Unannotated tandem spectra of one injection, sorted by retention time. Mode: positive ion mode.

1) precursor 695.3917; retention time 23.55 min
637.3380:100.0 | 581.2769:37.8 | 184.0722:28.2 | 353.1849:15.2 |
506.3498:5.2 | 525.2150:4.2 | 231.0591:3.2 | 552.3295:2.9 |
127.0112:2.8 | 234.8781:2.8

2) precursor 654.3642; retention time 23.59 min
637.3820:100.0 | 636.4383:21.9 | 591.6375:9.7 | 573.5434:6.5 |
609.5768:6.5 | 469.4212:6.5 | 513.4232:6.5 | 556.5499:4.9 |
567.3188:4.6 | 569.2422:4.0

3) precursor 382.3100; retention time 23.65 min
103.0263:100.0 | 364.2174:65.4 | 175.0249:54.3 | 337.2028:36.0 |
322.1606:25.4 | 365.1708:22.7 | 323.3152:8.8 | 341.1590:6.2 |
347.4040:5.7 | 346.3800:4.9

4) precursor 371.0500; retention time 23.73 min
329.0087:100.0 | 355.0643:98.7 | 259.1393:31.9 | 353.1336:30.0 |
194.9624:24.2 | 311.0982:15.1 | 294.9387:11.9 | 129.0522:10.7 |
241.0891:9.4 | 146.9722:8.0

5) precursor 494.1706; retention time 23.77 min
449.3421:100.0 | 476.3519:41.6 | 431.3302:24.6 | 475.3566:18.1 |
477.3762:13.8 | 445.1520:10.4 | 184.0742:5.8 | 434.3254:5.0 |
459.4860:4.4 | 448.2144:4.3

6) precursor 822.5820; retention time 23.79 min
650.4825:100.0 | 704.5242:92.0 | 772.6028:73.7 | 804.6128:52.2 |
790.6776:47.9 | 183.9915:16.7 | 754.6445:16.6 | 786.6168:15.9 |
637.5436:6.1 | 651.2228:3.2

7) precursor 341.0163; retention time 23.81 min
341.0161:100.0 | 324.9850:36.2 | 296.2936:1.4 | 91.0571:1.3 |
95.0851:1.1 | 326.9617:0.8 | 109.1007:0.8

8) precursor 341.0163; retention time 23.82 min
325.0021:100.0 | 323.2115:46.7 | 325.9914:39.9 | 281.2948:37.5 |
322.2705:24.1 | 296.3196:19.8 | 299.1885:19.4 | 267.2667:14.9 |
324.3532:13.4 | 285.2468:12.4

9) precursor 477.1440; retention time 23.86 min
459.4196:100.0 | 460.3158:89.8 | 458.5335:33.9 | 341.3243:31.4 |
403.2055:22.2 | 417.1822:18.8 | 419.3008:15.7 | 414.1962:13.9 |
469.1817:12.5 | 389.4188:12.3

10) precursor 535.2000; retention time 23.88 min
517.4013:100.0 | 475.4322:19.1 | 490.4202:17.9 | 477.3187:17.5 |
516.5071:17.4 | 341.0211:13.1 | 403.2161:12.6 | 526.8542:12.3 |
518.2333:11.6 | 489.5253:10.7

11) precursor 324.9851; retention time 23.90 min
307.2522:100.0 | 306.2776:31.8 | 289.2510:20.2 | 308.2459:17.1 |
267.3225:13.9 | 265.1946:11.6 | 279.2312:10.1 | 123.0741:8.3 |
293.3329:8.1 | 283.2707:7.1

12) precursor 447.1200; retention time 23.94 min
361.0245:100.0 | 343.0141:59.2 | 149.0440:37.4 | 360.0281:18.1 |
359.0266:16.7 | 341.0164:15.3 | 151.0402:10.3 | 342.0171:10.2 |
326.9852:7.9 | 167.0545:7.8

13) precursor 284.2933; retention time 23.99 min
266.1684:100.0 | 239.0725:69.9 | 267.1459:47.8 | 248.2736:20.8 |
224.1486:15.2 | 238.1793:13.6 | 249.3112:10.0 | 166.0982:8.8 |
225.0825:7.2 | 222.1479:6.7

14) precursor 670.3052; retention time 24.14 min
583.3499:100.0 | 192.0556:61.9 | 614.2699:16.3 | 100.1120:15.4 |
370.1808:15.3 | 369.1831:11.9 | 558.2028:11.5 | 184.0725:9.6 |
191.9948:9.4 | 251.0698:9.3

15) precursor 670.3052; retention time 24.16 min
653.3454:100.0 | 652.6837:11.3 | 583.3831:11.2 | 611.5419:4.2 |
614.3105:3.4 | 625.3928:2.4 | 572.4419:2.3 | 626.5552:2.0

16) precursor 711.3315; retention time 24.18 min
693.5391:100.0 | 613.6249:57.6 | 651.5393:37.4 | 653.4558:26.6 |
648.4572:26.1 | 652.4907:25.7 | 570.4830:21.6 | 455.3424:20.2 |
694.7329:16.5 | 667.8114:16.3

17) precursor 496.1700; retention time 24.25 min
478.3946:100.0 | 184.0526:22.3 | 479.3556:16.7 | 451.3747:14.6 |
104.0424:7.8 | 433.3961:5.9 | 355.3811:4.2 | 477.4112:3.0 |
452.5169:2.1 | 450.5142:2.1

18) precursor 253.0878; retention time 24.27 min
235.2157:100.0 | 210.9329:71.6 | 194.9948:62.2 | 217.2108:23.2 |
207.2187:14.0 | 193.0131:12.4 | 168.9857:9.1 | 165.1075:8.0 |
177.0469:7.8 | 123.0971:6.6

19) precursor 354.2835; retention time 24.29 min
103.0574:100.0 | 175.0915:77.8 | 337.2168:39.0 | 336.2177:9.5 |
309.0720:4.2 | 266.9706:4.1

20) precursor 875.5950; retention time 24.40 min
857.5814:100.0 | 690.6754:89.2 | 817.5593:69.3 | 839.6035:23.6 |
761.5454:18.6 | 788.5756:14.7 | 858.5287:14.2 | 816.6848:12.6 |
734.5637:12.0 | 825.8462:11.7

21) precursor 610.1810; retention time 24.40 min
355.0679:100.0 | 285.0080:37.0 | 221.0830:29.3 | 299.0601:21.9 |
149.0440:19.3 | 281.0497:16.7 | 239.0934:15.4 | 400.9826:15.3 |
184.0721:10.1 | 415.0341:9.0

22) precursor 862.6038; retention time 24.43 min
184.0721:100.0 | 207.9967:68.6 | 120.9654:16.6 | 655.5610:14.0 |
677.5413:13.2 | 775.5200:9.6 | 341.3015:5.0 | 110.0205:3.7 |
491.2550:2.1 | 219.1711:2.0

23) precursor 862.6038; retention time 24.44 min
817.6168:100.0 | 844.6006:33.2 | 677.5944:29.5 | 775.6356:22.7 |
761.5861:10.3 | 816.8855:7.0 | 655.5310:5.6 | 594.3286:5.1 |
826.6542:4.9 | 207.9497:4.7

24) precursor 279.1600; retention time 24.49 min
204.9991:100.0 | 261.2625:54.2 | 149.0107:29.3 | 243.2485:10.1 |
167.0625:9.3 | 123.0903:6.1 | 221.1759:5.4 | 233.0700:4.4 |
222.9790:4.1 | 237.1842:3.9

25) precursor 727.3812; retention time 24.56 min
654.3600:100.0 | 669.4165:81.7 | 653.3844:15.4 | 629.5660:11.6 |
369.2155:8.5 | 370.1895:7.9 | 668.6058:5.0 | 709.6116:4.0 |
448.2949:2.4 | 667.6450:2.3

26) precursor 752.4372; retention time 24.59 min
369.1809:100.0 | 100.1117:35.4 | 181.0251:28.1 | 184.0723:26.9 |
447.1664:26.0 | 621.3118:5.5 | 147.1160:4.5 | 353.1856:4.2 |
283.1040:3.6 | 477.4061:3.1

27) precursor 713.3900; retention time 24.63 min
655.3405:100.0 | 654.3727:13.7 | 695.5140:7.7 | 371.2536:7.7 |
369.3125:6.3 | 370.3148:5.0 | 615.5085:4.2 | 653.3708:3.3 |
449.1058:2.7 | 572.4373:2.1

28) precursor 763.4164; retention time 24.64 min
184.0722:100.0 | 111.0913:11.6 | 185.0756:10.7 | 186.0767:4.5 |
124.9994:3.4 | 191.1412:2.8 | 136.1405:2.3 | 168.0361:2.1 |
635.8732:2.0

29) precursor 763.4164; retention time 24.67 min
578.5602:100.0 | 184.0176:16.6 | 745.6274:16.1 | 577.6494:10.3 |
718.3859:10.2 | 700.5049:7.5 | 746.5696:4.1 | 622.5537:4.0 |
605.7405:3.3 | 744.7429:3.3

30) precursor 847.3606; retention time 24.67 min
184.0723:100.0 | 195.0349:48.2 | 116.9674:31.0 | 717.2525:22.0 |
209.0504:19.0 | 185.0764:9.2 | 715.2581:4.6 | 634.0783:2.4 |
155.8615:2.3 | 458.2068:2.2

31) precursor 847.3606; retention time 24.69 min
653.3557:100.0 | 195.0178:39.8 | 829.7339:29.3 | 369.2473:27.0 |
729.5552:21.0 | 815.5092:18.7 | 662.7515:14.7 | 208.9735:13.9 |
717.3225:12.3 | 641.2105:12.2

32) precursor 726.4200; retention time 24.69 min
369.1807:100.0 | 447.1673:22.8 | 184.0723:22.4 | 653.3365:6.8 |
726.4208:5.0 | 628.5175:4.1 | 357.4235:4.0 | 543.4944:3.8 |
114.0851:3.6 | 596.1076:3.5

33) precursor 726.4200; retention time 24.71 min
653.4081:100.0 | 369.1736:18.7 | 652.7195:10.1 | 447.1641:2.7 |
708.6180:2.3 | 654.3478:2.2 | 597.3034:2.1

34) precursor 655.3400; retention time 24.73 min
370.1833:100.0 | 371.1706:91.1 | 369.1585:53.1 | 599.2888:48.6 |
449.1595:32.2 | 448.1825:29.9 | 447.2147:11.8 | 638.3882:10.8 |
637.3682:7.9 | 598.3612:7.8

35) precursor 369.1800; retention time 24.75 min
309.2579:100.0 | 180.9529:81.2 | 310.2281:33.4 | 351.2357:28.6 |
327.1412:13.5 | 324.2547:6.3 | 311.0367:6.1 | 281.1234:4.8 |
352.3454:4.1 | 147.1557:3.9

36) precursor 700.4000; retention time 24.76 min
184.0723:100.0 | 644.1619:15.6 | 612.1368:7.8 | 641.3760:7.6 |
586.0313:7.3 | 336.0667:7.1 | 394.7415:6.9 | 464.0604:6.7 |
273.8922:6.6 | 372.3927:6.6

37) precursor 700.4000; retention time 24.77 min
655.2115:100.0 | 683.6240:53.2 | 682.5132:38.9 | 644.3731:31.2 |
559.5039:26.2 | 668.4891:23.6 | 645.2476:20.3 | 602.3822:20.2 |
183.9940:15.8 | 637.4960:13.8

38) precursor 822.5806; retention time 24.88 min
650.4871:100.0 | 772.6190:52.1 | 804.6185:49.2 | 704.5532:28.4 |
790.6500:24.7 | 754.5754:16.9 | 786.6573:14.6 | 184.0043:9.7 |
637.6388:7.2 | 681.5994:2.6

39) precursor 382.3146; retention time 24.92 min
103.0661:100.0 | 364.3195:80.1 | 175.0650:67.3 | 337.3554:37.1 |
365.2960:20.9 | 322.1940:14.7 | 353.8117:6.9 | 308.3452:6.6 |
123.1345:6.5 | 323.2234:5.8

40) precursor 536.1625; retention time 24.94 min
299.0604:100.0 | 281.0499:78.0 | 149.0441:54.4 | 415.0347:44.8 |
344.9746:21.7 | 359.0269:14.8 | 221.0832:11.1 | 167.0546:10.9 |
223.0624:10.3 | 341.0162:9.6

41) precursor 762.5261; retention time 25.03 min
577.5031:100.0 | 183.9662:11.6 | 621.5514:10.1 | 744.4282:9.8 |
730.4518:3.7 | 578.2352:2.3 | 675.3018:2.2 | 283.0319:2.1

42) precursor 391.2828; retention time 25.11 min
148.9511:100.0 | 279.1161:98.0 | 113.0541:35.5 | 260.9739:22.7 |
166.9595:22.0 | 373.2940:11.2 | 71.0775:10.4 | 346.2919:2.5 |
355.3305:2.3

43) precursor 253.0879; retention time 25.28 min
235.2061:100.0 | 195.0102:74.5 | 210.9373:68.0 | 217.2655:18.8 |
197.0276:13.7 | 193.1489:10.9 | 225.2477:9.0 | 168.9676:6.0 |
165.2150:5.6 | 207.2315:5.6

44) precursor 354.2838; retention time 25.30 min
103.0449:100.0 | 175.0267:71.5 | 337.1918:30.7 | 336.3517:8.7 |
266.8963:3.2 | 309.3050:3.0

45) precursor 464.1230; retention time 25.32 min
446.4186:100.0 | 445.3957:62.9 | 447.1602:51.6 | 419.2881:29.0 |
428.4674:9.7 | 403.3916:9.3 | 404.4541:8.6 | 418.3875:7.5 |
177.0145:6.7 | 401.3860:6.6

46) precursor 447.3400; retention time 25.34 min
289.0889:100.0 | 431.1155:73.7 | 141.1073:65.8 | 429.3268:33.4 |
307.1649:30.5 | 99.1317:14.4 | 430.3213:8.7 | 149.0639:7.4 |
384.2829:5.1 | 389.3420:4.5

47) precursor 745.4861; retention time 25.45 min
700.4779:100.0 | 644.4956:99.5 | 191.1453:67.1 | 727.5515:36.5 |
410.2522:34.9 | 532.2374:31.8 | 588.3252:29.8 | 604.6635:24.7 |
685.4171:17.8 | 728.5887:16.6

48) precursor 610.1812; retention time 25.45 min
355.0679:100.0 | 285.0082:31.7 | 221.0830:26.7 | 299.0601:18.9 |
281.0496:16.2 | 149.0440:15.8 | 239.0935:12.9 | 400.9829:12.2 |
415.0345:9.0 | 418.9933:6.0

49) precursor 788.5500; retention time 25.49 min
603.6057:100.0 | 770.5824:13.4 | 647.6207:10.6 | 756.5511:5.4 |
184.0127:4.9 | 604.4854:3.6 | 752.6572:3.2 | 729.4884:3.0

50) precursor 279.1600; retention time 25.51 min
205.0374:100.0 | 261.2781:33.6 | 149.0353:24.3 | 221.2122:6.8 |
243.2264:6.8 | 262.0520:5.1 | 233.2895:5.0 | 237.1991:5.0 |
167.1434:4.7 | 219.1882:4.1

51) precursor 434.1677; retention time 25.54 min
385.1264:100.0 | 417.0002:31.7 | 237.0570:31.6 | 386.0078:2.4 |
415.2221:2.0

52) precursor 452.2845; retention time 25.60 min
407.3373:100.0 | 434.3311:34.0 | 435.3684:24.1 | 389.1791:13.6 |
416.3521:5.7 | 392.3231:5.4 | 406.6788:5.1 | 433.4074:4.3 |
258.2263:3.7 | 394.3103:3.6

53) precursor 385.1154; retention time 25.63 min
163.0596:100.0 | 181.0701:29.3 | 324.3245:26.7 | 299.0603:24.0 |
281.0497:18.0 | 149.0441:14.8 | 237.0779:5.3 | 297.0450:3.7 |
103.0750:2.6 | 167.0543:2.5

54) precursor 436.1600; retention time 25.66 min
239.0745:100.0 | 237.0779:78.2 | 100.1117:42.2 | 238.0787:30.7 |
163.0594:13.3 | 343.2990:13.1 | 98.9840:7.3 | 165.0556:7.3 |
301.0543:4.7 | 344.3045:4.5

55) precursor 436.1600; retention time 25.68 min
387.0941:100.0 | 418.9148:37.5 | 391.2351:28.8 | 239.0496:16.7 |
237.0449:13.4 | 417.3795:4.9 | 343.3784:4.4 | 238.0121:4.3 |
386.1509:3.3

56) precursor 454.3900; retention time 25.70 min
134.9801:100.0 | 391.1814:64.0 | 409.3476:26.1 | 437.2701:13.6 |
436.4460:12.0 | 95.0467:6.3 | 395.3720:4.4 | 418.4022:2.7 |
117.0919:2.7 | 419.3559:2.4

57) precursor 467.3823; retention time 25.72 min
449.3512:100.0 | 313.3548:18.8 | 450.2479:16.4 | 407.2690:12.7 |
422.3599:8.2 | 424.2999:6.6 | 458.7665:5.1 | 448.6778:4.6 |
431.3331:4.4 | 409.3119:4.3

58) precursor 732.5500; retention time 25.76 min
184.0372:100.0 | 714.6390:11.1 | 715.6189:10.4 | 547.5242:4.9 |
591.5343:3.6 | 696.5880:3.3 | 634.6986:2.6

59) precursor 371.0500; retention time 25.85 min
328.9966:100.0 | 259.1360:37.9 | 353.0138:29.7 | 355.0956:23.0 |
194.9881:21.1 | 128.9948:14.4 | 146.9633:10.0 | 241.0907:8.7 |
295.0681:8.5 | 311.1712:7.6

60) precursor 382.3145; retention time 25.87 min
103.0627:100.0 | 364.2630:51.5 | 175.0629:50.8 | 337.2331:33.2 |
365.3841:23.8 | 323.2509:10.3 | 322.2452:9.9 | 347.2667:7.7 |
338.2265:7.0 | 326.2066:6.8

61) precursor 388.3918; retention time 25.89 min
388.3869:100.0 | 343.1542:11.7 | 325.1496:11.5 | 371.2080:10.0 |
296.3274:9.9 | 370.2690:9.8 | 163.0909:3.5 | 164.0067:2.3 |
328.3072:1.9 | 100.1212:1.5

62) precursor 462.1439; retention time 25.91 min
445.1090:100.0 | 444.4595:20.7 | 399.2518:8.3 | 417.2380:8.0 |
443.3726:7.2 | 337.2816:4.6 | 388.2101:3.4 | 332.1918:3.1 |
385.1317:2.7 | 381.3297:2.1

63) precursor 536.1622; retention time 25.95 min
299.0605:100.0 | 281.0500:76.8 | 149.0442:55.0 | 415.0349:46.9 |
344.9748:22.3 | 359.0269:15.2 | 167.0547:12.2 | 221.0832:11.1 |
341.0162:10.7 | 223.0625:9.3

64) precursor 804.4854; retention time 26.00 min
619.5450:100.0 | 786.5483:24.8 | 364.2175:16.9 | 654.5286:14.7 |
605.5725:13.6 | 773.4955:13.4 | 754.5286:8.1 | 438.3476:8.1 |
772.5599:6.9 | 787.5936:5.3

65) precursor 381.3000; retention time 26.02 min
363.3131:100.0 | 325.1919:24.9 | 321.2522:18.7 | 269.1304:12.6 |
345.3547:10.1 | 364.3305:10.0 | 336.3260:7.9 | 335.3046:6.1 |
293.2403:4.9 | 151.1225:4.3

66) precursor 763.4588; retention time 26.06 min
578.5909:100.0 | 715.5934:16.4 | 219.1879:14.5 | 577.6128:12.8 |
745.5410:12.4 | 698.5012:10.0 | 184.0207:9.3 | 746.5483:4.9 |
220.1532:4.2 | 720.4349:4.1

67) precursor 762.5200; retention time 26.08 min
577.5449:100.0 | 219.1201:22.3 | 744.6527:14.1 | 220.1178:12.5 |
183.9902:10.0 | 745.5487:8.4 | 689.4116:4.9 | 688.7437:2.7 |
717.5177:2.6

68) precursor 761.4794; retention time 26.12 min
219.1297:100.0 | 744.5704:22.0 | 688.1914:16.7 | 183.9781:16.1 |
743.7252:13.3 | 576.4293:10.6 | 632.4398:7.4 | 203.0469:7.1 |
589.5769:3.9 | 520.1412:3.0

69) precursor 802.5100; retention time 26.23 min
617.5326:100.0 | 784.4535:67.7 | 661.7412:18.0 | 766.3752:11.6 |
744.5673:10.1 | 770.4990:9.2 | 743.5627:8.8 | 785.0717:8.7 |
184.0227:8.2 | 715.4783:8.0

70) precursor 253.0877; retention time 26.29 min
235.1452:100.0 | 210.9925:70.5 | 195.0097:58.9 | 217.1765:27.7 |
193.0365:19.9 | 207.1987:17.4 | 123.1302:8.2 | 179.1994:7.4 |
209.0924:7.3 | 197.1134:6.5

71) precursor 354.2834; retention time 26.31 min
103.0266:100.0 | 175.0466:68.9 | 337.1902:39.2 | 336.2553:9.9 |
267.0633:3.2 | 309.2784:3.2

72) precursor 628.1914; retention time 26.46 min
341.3066:100.0 | 371.1150:37.9 | 342.3442:30.1 | 610.4574:25.2 |
611.3831:19.7 | 445.0737:18.5 | 593.2709:13.6 | 223.0699:12.8 |
355.0872:12.6 | 269.1317:11.7

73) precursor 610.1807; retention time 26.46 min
355.0682:100.0 | 221.0832:27.3 | 285.0083:27.1 | 299.0604:18.4 |
149.0441:16.0 | 281.0495:14.5 | 239.0936:12.9 | 400.9829:10.9 |
415.0346:8.4 | 418.9933:7.0

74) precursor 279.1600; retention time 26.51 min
204.9871:100.0 | 261.2253:43.0 | 148.9567:28.0 | 243.2155:7.8 |
167.0262:7.3 | 219.1284:6.9 | 233.1319:4.2 | 221.1537:4.1 |
123.1338:3.9 | 223.1831:3.8

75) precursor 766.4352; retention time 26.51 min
766.4356:100.0 | 184.0721:23.3 | 548.2695:20.9 | 330.1040:17.2 |
370.1715:10.2 | 219.1729:6.9 | 152.0058:5.4 | 588.3381:3.3 |
241.1548:2.6 | 201.0862:1.3

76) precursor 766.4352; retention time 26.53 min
548.2951:100.0 | 330.0972:33.1 | 748.5212:19.7 | 549.3304:15.9 |
370.1381:15.1 | 184.0766:13.2 | 749.6283:12.8 | 625.5750:12.2 |
588.4279:9.4 | 581.6263:8.6

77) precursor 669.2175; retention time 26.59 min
613.2952:100.0 | 571.5332:38.6 | 651.5298:34.5 | 484.4254:27.6 |
402.2396:11.0 | 609.3755:10.2 | 650.6252:9.3 | 369.2253:8.8 |
605.5280:8.2 | 483.4860:7.6

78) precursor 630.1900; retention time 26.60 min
373.0676:100.0 | 612.5533:92.6 | 595.2026:88.1 | 371.0968:50.2 |
613.3699:45.6 | 447.0945:45.5 | 341.3086:39.2 | 392.2519:37.7 |
372.1238:37.4 | 223.0511:34.0

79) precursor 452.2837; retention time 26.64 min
407.3363:100.0 | 434.3957:55.9 | 435.4152:23.9 | 389.2916:14.1 |
406.7277:9.6 | 394.3582:8.5 | 416.3428:7.6 | 443.9734:7.3 |
367.2063:6.1 | 433.3595:5.6

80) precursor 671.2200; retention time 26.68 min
573.4909:100.0 | 653.5578:81.6 | 611.3682:40.4 | 652.6526:39.9 |
551.5151:18.2 | 608.5914:18.0 | 615.3723:16.2 | 607.6793:15.4 |
529.5009:14.0 | 654.4645:12.5

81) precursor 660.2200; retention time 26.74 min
373.1086:100.0 | 375.0737:66.1 | 374.0377:46.7 | 449.1898:45.4 |
597.0865:43.8 | 642.5556:42.6 | 447.2167:40.8 | 448.2253:34.9 |
357.1120:34.3 | 224.9945:32.8

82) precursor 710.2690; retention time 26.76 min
665.5405:100.0 | 692.5883:81.1 | 525.4984:51.2 | 647.5778:46.2 |
623.3379:33.5 | 612.5245:30.8 | 569.5248:27.3 | 667.5397:22.9 |
693.5619:22.3 | 651.6293:21.4

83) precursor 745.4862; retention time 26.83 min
184.0720:100.0 | 219.1729:14.9 | 185.0751:11.2 | 463.2230:7.5 |
306.3469:7.3 | 156.1133:6.6 | 422.3843:6.4 | 461.1981:6.3 |
501.9240:6.0 | 188.8749:5.9

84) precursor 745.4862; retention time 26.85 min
219.0970:100.0 | 728.5538:42.5 | 727.7150:29.6 | 672.3966:13.2 |
647.5480:9.4 | 560.3751:8.6 | 685.4653:8.4 | 203.1272:8.0 |
686.4690:7.8 | 184.0668:6.4

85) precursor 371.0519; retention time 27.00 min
355.0465:100.0 | 328.9645:58.1 | 259.1519:19.4 | 195.0053:15.1 |
353.1595:12.4 | 311.0205:8.5 | 241.1297:7.3 | 294.9871:7.0 |
146.9883:6.0 | 129.0173:5.8

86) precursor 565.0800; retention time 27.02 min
371.0583:100.0 | 547.4571:43.2 | 546.3713:21.8 | 548.2949:9.7 |
505.5530:6.8 | 507.3940:6.5 | 504.6065:6.2 | 341.3419:5.7 |
518.7493:5.0 | 491.3569:4.8

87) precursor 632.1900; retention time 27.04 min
614.5109:100.0 | 613.5092:60.8 | 491.4709:57.9 | 597.3347:44.2 |
615.4814:41.7 | 447.3383:29.7 | 392.4236:24.1 | 574.3932:23.4 |
587.5641:23.3 | 309.2279:19.9

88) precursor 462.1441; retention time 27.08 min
445.0303:100.0 | 453.5049:14.9 | 443.4212:8.4 | 399.2040:7.7 |
417.3089:5.3 | 446.1751:2.2 | 332.4099:2.0

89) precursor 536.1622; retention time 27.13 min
299.0603:100.0 | 281.0497:79.3 | 149.0441:59.0 | 415.0347:48.8 |
344.9745:24.2 | 359.0268:16.4 | 167.0546:12.5 | 221.0831:12.0 |
223.0624:10.5 | 341.0164:10.0

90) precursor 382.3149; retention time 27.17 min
103.0964:100.0 | 175.1149:71.4 | 364.2618:53.7 | 337.3163:21.5 |
365.2317:13.8 | 324.3694:9.1 | 322.2864:7.0 | 323.3092:6.5 |
319.3916:6.4 | 338.3973:5.8

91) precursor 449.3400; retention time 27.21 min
431.3319:100.0 | 404.2815:34.2 | 389.4183:19.7 | 433.1921:17.8 |
413.3862:15.9 | 432.2852:13.0 | 393.2852:12.7 | 391.2785:12.4 |
361.3996:11.5 | 309.2663:9.8

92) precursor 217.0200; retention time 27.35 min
157.1440:100.0 | 199.1036:95.1 | 173.0663:81.2 | 155.0731:78.2 |
176.0761:51.7 | 175.1414:22.1 | 157.9933:16.7 | 189.2287:9.4 |
128.9413:8.8 | 115.0813:7.6

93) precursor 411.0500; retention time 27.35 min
217.0168:100.0 | 329.2411:18.4 | 327.0764:2.6 | 104.9919:2.3 |
369.1242:2.2

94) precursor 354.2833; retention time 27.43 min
103.0104:100.0 | 175.0115:70.1 | 337.2248:36.1 | 336.2676:8.6 |
309.2000:2.2

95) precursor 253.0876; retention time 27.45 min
235.1301:100.0 | 210.9856:62.1 | 194.9735:42.5 | 217.1304:24.9 |
193.0032:14.0 | 197.1367:8.6 | 207.1282:7.8 | 236.1564:6.6 |
179.2168:4.7 | 194.0552:4.6

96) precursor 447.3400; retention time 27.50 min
289.1277:100.0 | 141.0628:81.2 | 431.1129:80.9 | 307.2280:47.8 |
429.3677:44.1 | 335.2085:26.7 | 99.0589:18.2 | 402.2834:17.5 |
85.1169:14.3 | 279.2276:11.4

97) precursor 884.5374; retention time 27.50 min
797.5011:100.0 | 184.0724:48.4 | 513.2318:13.0 | 465.2345:4.8 |
142.9471:3.3 | 491.2089:3.1 | 207.9964:2.9 | 340.2053:2.6 |
333.1603:2.4 | 268.3005:2.4

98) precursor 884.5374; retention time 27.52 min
797.6029:100.0 | 866.7516:37.0 | 699.7063:26.3 | 852.6278:11.3 |
483.2629:10.6 | 848.6467:9.4 | 509.2874:7.3 | 768.5441:4.9 |
834.7280:4.6 | 825.6627:4.5

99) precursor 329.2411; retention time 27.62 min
252.9764:100.0 | 250.9740:53.6 | 311.0931:41.0 | 268.3194:18.3 |
174.9589:14.2 | 255.1243:9.4 | 269.2488:8.8 | 284.2442:8.3 |
312.0833:6.9 | 197.1427:6.6

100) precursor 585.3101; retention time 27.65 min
567.3292:100.0 | 195.0163:83.7 | 522.4096:34.3 | 504.4232:27.7 |
527.3078:23.9 | 542.3573:16.6 | 540.2239:15.4 | 341.2464:15.1 |
568.4845:15.0 | 413.3333:14.5

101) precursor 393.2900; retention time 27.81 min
281.1147:100.0 | 280.1133:60.4 | 149.9774:60.3 | 148.9271:59.2 |
150.9362:38.2 | 375.3214:37.5 | 113.0662:36.5 | 279.0545:21.3 |
114.0924:20.0 | 154.9680:18.1

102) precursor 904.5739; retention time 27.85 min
886.7632:100.0 | 817.5649:91.1 | 887.8320:45.9 | 818.5845:45.9 |
845.7408:42.8 | 719.5789:33.6 | 856.7179:31.6 | 872.7224:28.0 |
620.3633:26.1 | 699.5267:18.2

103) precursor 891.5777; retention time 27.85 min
184.0722:100.0 | 408.2569:16.9 | 219.1729:16.7 | 506.2321:13.1 |
386.2751:12.3 | 185.0759:12.0 | 407.2524:10.9 | 120.9656:10.6 |
385.2721:9.2 | 507.2350:7.8

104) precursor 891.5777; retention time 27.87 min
506.2675:100.0 | 873.6682:96.3 | 507.2383:83.1 | 505.2669:59.2 |
653.5265:45.3 | 861.6729:43.2 | 524.3032:23.3 | 667.5627:22.2 |
706.5917:20.8 | 804.6160:20.1

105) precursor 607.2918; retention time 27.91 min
413.3187:100.0 | 323.2331:19.7 | 217.0038:14.0 | 589.4923:2.9 |
414.1655:2.5

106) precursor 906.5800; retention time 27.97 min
819.5946:100.0 | 888.7388:87.1 | 429.1648:74.8 | 820.6776:51.3 |
874.6532:34.7 | 847.6689:31.3 | 721.6636:28.3 | 355.0023:27.1 |
503.2143:23.2 | 504.2924:22.2

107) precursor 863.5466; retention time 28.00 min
207.9968:100.0 | 184.0723:50.7 | 678.5477:26.4 | 776.5214:23.2 |
120.9656:21.8 | 656.5610:20.0 | 505.2310:11.0 | 479.2135:8.6 |
722.4981:6.7 | 680.4876:6.3

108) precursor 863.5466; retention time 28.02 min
678.6486:100.0 | 776.6051:99.1 | 845.5493:88.4 | 804.6229:39.5 |
656.5895:30.0 | 505.2919:22.2 | 765.6379:19.6 | 846.6249:19.4 |
827.7169:16.7 | 775.5984:15.3

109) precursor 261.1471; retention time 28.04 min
243.2552:100.0 | 187.1644:62.9 | 129.1276:36.7 | 244.2561:28.8 |
205.1989:16.9 | 225.1460:14.3 | 225.9800:14.1 | 147.0968:13.6 |
201.1336:12.8 | 109.1274:12.2

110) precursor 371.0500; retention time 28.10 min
195.0350:100.0 | 116.9676:14.9 | 329.0060:10.9 | 310.9955:10.1 |
268.9486:8.4 | 371.0528:6.6 | 353.0422:4.7 | 159.0142:2.8 |
192.8964:2.4 | 311.2932:2.0

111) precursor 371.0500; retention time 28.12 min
329.0324:100.0 | 259.1811:42.1 | 353.0960:27.0 | 195.0048:24.0 |
311.1330:20.5 | 241.2201:14.0 | 147.0214:13.4 | 128.9652:13.3 |
355.1061:13.0 | 295.0037:12.7

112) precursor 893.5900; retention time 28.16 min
875.3820:100.0 | 834.5898:81.8 | 708.7688:79.0 | 876.1781:57.4 |
807.6082:56.6 | 806.5925:50.6 | 835.5668:45.1 | 654.5421:31.0 |
857.5724:29.2 | 863.6920:28.7

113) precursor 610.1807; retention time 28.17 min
355.0681:100.0 | 285.0083:41.1 | 221.0832:30.7 | 299.0602:21.7 |
149.0441:19.4 | 281.0498:18.4 | 239.0936:15.6 | 400.9827:13.7 |
415.0351:9.7 | 418.9949:7.4

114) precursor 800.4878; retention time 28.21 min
782.5583:100.0 | 659.6536:45.5 | 615.5122:41.5 | 755.6201:22.8 |
764.6954:19.2 | 744.5917:12.3 | 783.4626:10.8 | 765.6005:9.9 |
740.7269:9.3 | 741.6322:8.2

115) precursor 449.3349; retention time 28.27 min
431.2815:100.0 | 389.2460:25.3 | 433.1388:22.6 | 404.2177:18.2 |
391.3545:15.8 | 432.2013:12.6 | 393.1034:10.5 | 417.4348:9.3 |
413.2546:8.2 | 309.1642:6.7

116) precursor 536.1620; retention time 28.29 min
299.0602:100.0 | 281.0497:77.0 | 149.0441:55.3 | 415.0345:46.5 |
344.9744:21.4 | 359.0270:15.3 | 167.0545:12.0 | 221.0831:11.6 |
223.0623:9.9 | 341.0162:9.4

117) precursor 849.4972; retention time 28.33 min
831.5529:100.0 | 385.2512:59.7 | 342.3343:43.6 | 341.2538:36.8 |
440.3658:33.4 | 478.4239:27.3 | 439.4808:24.9 | 654.5463:19.1 |
775.6218:13.6 | 477.3398:13.6

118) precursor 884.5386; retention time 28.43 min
797.5012:100.0 | 184.0722:52.8 | 513.2293:9.0 | 465.2292:9.0 |
648.3319:6.9 | 207.9978:6.2 | 666.3401:5.1 | 663.3627:4.5 |
455.5500:3.2 | 699.5035:3.1

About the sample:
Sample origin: Mus musculus
Mass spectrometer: LTQ Orbitrap Velos
Time: 7 days
Method: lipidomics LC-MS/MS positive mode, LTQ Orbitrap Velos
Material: lung
Title: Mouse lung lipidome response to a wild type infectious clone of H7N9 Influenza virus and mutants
